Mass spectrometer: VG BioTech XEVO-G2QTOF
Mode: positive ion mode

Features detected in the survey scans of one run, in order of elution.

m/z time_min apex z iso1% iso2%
187.956 14.79 1.5e2 - - -
146.933 14.79 1.7e2 - - -
99.967 14.80 1.3e2 - - -
145.954 14.81 2.2e2 - - -
158.003 14.81 1.8e2 - - -
531.802 14.81 1.2e2 - - -
89.940 14.82 1.8e2 - - -
202.953 14.82 1.5e2 - - -
148.975 14.82 1.3e2 - - -
258.890 14.83 2.1e2 - - -
100.933 14.83 1.7e2 - - -
131.931 14.83 1.2e2 - - -
161.968 14.84 1.8e2 - - -
142.959 14.85 3.0e2 - - -
156.962 14.85 1.6e2 - - -
126.972 14.85 1.5e2 - - -
241.883 14.85 1.2e2 - - -
182.964 14.85 2.2e2 - - -
258.886 14.85 1.5e2 - - -
133.946 14.85 1.5e2 - - -
169.975 14.85 1.2e2 - - -
187.959 14.87 1.5e2 - - -
148.975 14.90 1.5e2 - - -
106.994 14.90 1.2e2 - - -
241.878 14.91 1.7e2 - - -
111.969 14.91 1.2e2 - - -
178.943 14.91 3.8e2 - - -
142.965 14.91 1.5e2 - - -
208.944 14.91 1.3e2 - - -
263.866 14.92 1.6e2 - - -
112.955 14.92 1.4e2 - - -
97.964 14.92 1.2e2 - - -
139.960 14.93 2.4e2 - - -
182.961 14.93 2.0e2 - - -
223.944 14.95 1.3e2 - - -
149.931 14.96 1.4e2 - - -
